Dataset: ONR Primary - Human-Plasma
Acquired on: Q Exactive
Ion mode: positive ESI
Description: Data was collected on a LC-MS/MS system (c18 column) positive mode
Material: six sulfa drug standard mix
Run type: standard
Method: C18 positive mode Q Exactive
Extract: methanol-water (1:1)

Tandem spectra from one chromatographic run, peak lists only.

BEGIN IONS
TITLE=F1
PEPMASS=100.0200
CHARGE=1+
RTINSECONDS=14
77.009 100
58.998 99
59.941 92
82.014 64
58.933 39
95.019 32
59.931 18
58.954 17
75.936 12
72.937 11
97.009 10
78.009 9
59.050 6
88.004 5
59.999 5
90.948 5
89.002 5
56.965 4
57.935 4
72.081 3
93.946 3
58.961 3
END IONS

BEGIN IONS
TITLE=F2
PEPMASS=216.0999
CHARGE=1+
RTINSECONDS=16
157.026 100
80.948 47
90.977 15
84.960 5
216.099 5
67.946 3
END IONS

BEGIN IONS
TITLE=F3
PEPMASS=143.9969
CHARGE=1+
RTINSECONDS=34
84.960 100
122.019 38
120.024 35
102.970 28
97.008 15
120.981 12
102.013 4
78.997 2
102.022 2
END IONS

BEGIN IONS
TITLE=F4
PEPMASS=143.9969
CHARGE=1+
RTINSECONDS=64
84.960 100
122.019 37
120.024 32
102.970 26
97.008 14
120.981 12
56.965 3
102.013 3
END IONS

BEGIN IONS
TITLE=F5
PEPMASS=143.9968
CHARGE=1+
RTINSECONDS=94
84.960 100
122.019 37
120.023 32
102.970 22
97.007 12
120.981 10
78.997 2
END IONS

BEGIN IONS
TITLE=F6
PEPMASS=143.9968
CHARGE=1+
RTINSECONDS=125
84.960 100
122.019 47
120.024 45
102.970 27
97.008 17
120.981 13
END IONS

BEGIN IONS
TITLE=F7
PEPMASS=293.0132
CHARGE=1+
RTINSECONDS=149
293.013 100
160.060 29
132.066 20
197.994 6
273.251 4
END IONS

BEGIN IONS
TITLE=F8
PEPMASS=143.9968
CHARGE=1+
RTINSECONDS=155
84.960 100
122.019 62
120.024 58
102.970 28
97.008 20
120.981 13
121.966 3
56.965 2
END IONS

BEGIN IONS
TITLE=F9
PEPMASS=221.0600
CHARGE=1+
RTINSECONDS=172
221.059 100
186.090 49
185.082 19
108.068 6
187.093 3
107.060 2
169.063 2
END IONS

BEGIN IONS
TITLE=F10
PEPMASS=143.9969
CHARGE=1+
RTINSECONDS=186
84.960 100
122.019 81
120.024 60
97.008 24
102.970 24
79.018 18
120.981 9
88.023 8
56.965 5
121.966 4
102.013 4
60.958 4
78.997 3
END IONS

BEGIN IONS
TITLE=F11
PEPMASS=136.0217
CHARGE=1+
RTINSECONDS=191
136.022 100
91.054 3
END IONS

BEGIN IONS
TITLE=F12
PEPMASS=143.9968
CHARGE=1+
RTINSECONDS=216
84.960 100
122.019 88
120.024 58
97.008 27
102.970 27
79.018 20
88.023 15
120.981 11
121.966 9
60.958 7
56.965 5
78.997 5
70.013 2
71.952 2
END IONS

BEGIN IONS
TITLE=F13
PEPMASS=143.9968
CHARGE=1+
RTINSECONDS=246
84.960 100
122.019 100
120.023 56
102.970 27
79.018 21
88.023 21
97.008 20
60.958 11
121.966 10
120.981 10
56.965 3
70.013 3
134.012 3
62.929 2
78.997 2
71.952 2
END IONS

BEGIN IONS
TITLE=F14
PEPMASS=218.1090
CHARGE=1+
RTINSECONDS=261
218.109 100
203.085 29
204.088 1
202.081 1
83.973 1
END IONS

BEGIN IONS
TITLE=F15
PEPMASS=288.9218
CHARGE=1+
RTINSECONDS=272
90.977 100
220.934 12
91.912 10
242.907 8
273.136 6
60.057 4
END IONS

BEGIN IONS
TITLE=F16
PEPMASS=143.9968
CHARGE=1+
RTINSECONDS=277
84.960 100
122.019 82
121.966 45
120.024 33
102.970 25
79.018 21
97.008 19
88.023 12
60.958 11
62.929 10
120.981 9
56.965 3
71.952 3
134.013 3
120.965 2
103.956 2
END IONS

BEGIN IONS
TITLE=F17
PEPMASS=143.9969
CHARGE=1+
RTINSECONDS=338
79.018 100
88.023 82
84.960 81
121.966 71
122.019 71
102.970 18
120.023 18
62.929 15
60.958 15
56.965 14
120.981 14
70.013 12
97.007 9
120.965 9
103.956 6
62.932 3
END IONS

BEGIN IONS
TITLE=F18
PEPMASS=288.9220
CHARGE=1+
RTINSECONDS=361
90.977 100
220.935 34
242.908 11
215.145 5
260.850 5
55.049 4
END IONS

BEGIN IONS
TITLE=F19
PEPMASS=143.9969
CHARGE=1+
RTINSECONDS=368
79.018 100
88.023 80
121.966 68
84.960 48
122.019 37
56.965 15
62.929 14
120.023 11
102.970 11
60.958 10
70.013 10
97.007 10
120.965 9
103.955 5
97.029 4
87.864 2
END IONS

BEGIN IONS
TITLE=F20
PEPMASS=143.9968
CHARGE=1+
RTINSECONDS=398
121.966 100
79.018 75
88.023 56
84.960 27
62.929 16
56.965 13
122.019 13
102.970 9
103.956 9
120.965 7
60.958 5
70.013 3
97.008 2
END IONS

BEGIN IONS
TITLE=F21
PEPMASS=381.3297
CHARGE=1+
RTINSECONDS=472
381.330 100
145.043 13
129.048 11
162.817 7
152.825 6
END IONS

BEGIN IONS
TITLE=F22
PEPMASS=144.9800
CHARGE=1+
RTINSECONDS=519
121.966 100
62.929 22
103.956 10
144.982 4
120.965 2
END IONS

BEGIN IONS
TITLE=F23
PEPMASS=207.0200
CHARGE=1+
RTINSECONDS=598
115.964 100
133.975 33
184.001 11
165.991 7
116.972 5
156.991 5
END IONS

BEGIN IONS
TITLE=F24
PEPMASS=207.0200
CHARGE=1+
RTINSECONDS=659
115.964 100
133.975 37
184.001 11
165.991 7
116.973 4
156.990 4
END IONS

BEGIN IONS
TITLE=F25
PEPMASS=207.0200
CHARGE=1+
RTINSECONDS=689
115.964 100
133.975 36
184.001 11
165.991 6
116.972 5
156.991 4
END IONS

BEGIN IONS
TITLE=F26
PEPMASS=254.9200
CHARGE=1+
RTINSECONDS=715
231.900 100
117.960 97
213.112 84
208.884 75
220.885 73
172.088 56
63.079 46
193.064 45
60.045 40
END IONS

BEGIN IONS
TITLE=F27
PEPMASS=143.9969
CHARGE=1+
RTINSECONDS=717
121.966 100
79.018 55
84.960 48
88.023 39
120.965 29
62.929 20
122.019 19
103.956 11
102.970 10
56.965 8
70.013 7
60.958 6
120.024 5
120.980 5
119.968 4
61.928 4
118.968 4
116.972 3
97.008 3
97.028 2
102.955 2
END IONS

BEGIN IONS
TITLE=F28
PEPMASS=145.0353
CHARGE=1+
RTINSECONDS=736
122.019 100
121.966 47
84.960 21
97.008 11
62.930 11
102.970 6
103.955 4
120.981 3
104.009 2
78.997 2
END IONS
